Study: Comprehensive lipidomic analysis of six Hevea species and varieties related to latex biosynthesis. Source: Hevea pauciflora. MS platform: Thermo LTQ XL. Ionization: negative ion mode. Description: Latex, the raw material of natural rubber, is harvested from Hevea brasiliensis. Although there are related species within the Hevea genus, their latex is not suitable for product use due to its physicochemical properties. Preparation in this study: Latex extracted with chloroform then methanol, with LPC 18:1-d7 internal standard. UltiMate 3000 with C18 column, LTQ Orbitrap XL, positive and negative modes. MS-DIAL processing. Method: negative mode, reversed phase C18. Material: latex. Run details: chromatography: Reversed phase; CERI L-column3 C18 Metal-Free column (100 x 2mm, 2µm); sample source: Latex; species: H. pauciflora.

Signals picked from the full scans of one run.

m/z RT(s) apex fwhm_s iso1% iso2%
425.1 10 2.6e3 6 - -
250.2 11 2.5e3 15 - -
641.1 13 1.0e4 18 - -
249.1 16 1.4e4 11 - -
249.1 24 1.5e4 8 15 -
233.2 24 5.9e3 26 - -
880.4 24 2.1e3 13 - -
250.2 31 2.5e3 10 - -
1146.0 37 2.5e3 18 - -
1305.3 40 1.8e3 6 - -
543.1 41 6.6e3 17 - -
425.1 47 2.3e3 7 - -
543.1 51 7.7e3 28 - -
643.1 58 2.3e3 6 - -
214.9 58 2.2e3 21 - -
210.9 61 3.2e3 11 - -
1262.7 61 2.7e3 26 - -
544.1 63 2.5e3 13 - -
233.2 66 6.1e3 52 - -
415.1 68 3.0e3 6 - -
501.1 71 1.3e4 10 35 -
425.1 71 4.6e3 22 - -
1146.0 77 2.6e3 14 - -
880.4 79 2.1e3 12 - -
249.1 80 1.4e4 52 - -
1262.7 86 2.3e3 11 - -
250.1 86 2.2e3 11 - -
1146.0 87 2.1e3 8 - -
502.1 88 3.3e3 36 - -
233.2 89 6.7e3 23 - -
210.9 89 3.0e3 35 - -
880.4 94 1.9e3 13 - -
1106.1 104 3.4e3 18 - -
250.2 104 3.0e3 10 - -
209.6 104 1.5e3 7 - -
642.1 108 4.4e3 135 - -
425.1 110 3.1e3 17 - -
233.2 113 5.5e3 10 - -
1146.0 117 2.3e3 27 - -
249.1 121 1.6e4 21 - -
233.2 121 8.4e3 13 - -
641.1 123 1.2e4 190 - -
1146.0 139 2.1e3 10 - -
425.1 143 6.5e3 14 - -
1262.7 143 2.9e3 57 - -
214.9 143 2.6e3 19 - -
501.1 143 1.1e4 20 40 -
250.2 143 2.8e3 18 - -
880.4 146 2.0e3 7 - -
517.1 147 3.0e3 7 - -
219.8 147 2.2e3 19 - -
543.1 148 7.9e3 72 - -
1129.3 148 7.5e3 102 - -
250.2 154 2.5e3 10 - -
543.0 169 6.2e3 9 - -
880.4 169 1.9e3 9 - -
529.2 170 5.6e3 15 - -
1129.3 172 6.8e3 20 - -
538.1 172 3.1e3 6 - -
543.1 184 7.7e3 23 - -
250.1 184 3.0e3 21 - -
1146.0 188 2.7e3 34 - -
643.1 188 2.1e3 13 - -
425.1 189 2.5e3 17 - -
1262.7 190 2.5e3 25 - -
880.4 194 2.0e3 11 - -
1129.3 196 7.6e3 67 - -
210.9 196 2.4e3 8 - -
544.1 196 2.2e3 8 - -
233.2 197 6.9e3 37 - -
1262.7 197 3.0e3 27 - -
502.1 197 3.3e3 8 - -
543.1 206 7.0e3 26 - -
1163.1 208 2.3e3 6 - -
250.2 208 1.8e3 15 - -
211.0 209 3.4e3 11 - -
233.2 210 6.7e3 16 - -
544.1 212 2.7e3 13 - -
249.1 216 1.5e4 33 - -
1146.0 218 2.9e3 55 - -
1122.3 222 2.9e3 37 - -
233.2 224 6.4e3 38 - -
880.4 224 2.0e3 7 - -
249.1 225 1.3e4 8 24 -
210.9 225 3.0e3 12 - -
1262.6 230 2.3e3 11 - -
544.1 230 2.2e3 5 - -
425.1 231 3.3e3 40 - -
250.2 231 1.9e3 9 - -
642.1 234 4.6e3 41 - -
880.4 235 2.2e3 14 - -
502.2 238 2.2e3 7 - -
544.1 243 2.5e3 7 - -
1262.7 246 2.4e3 9 - -
1106.1 250 3.2e3 192 - -
250.2 250 2.6e3 15 - -
1262.7 253 2.2e3 6 - -
249.1 254 1.4e4 24 - -
1122.3 254 3.2e3 123 - -
910.4 258 1.8e3 6 - -
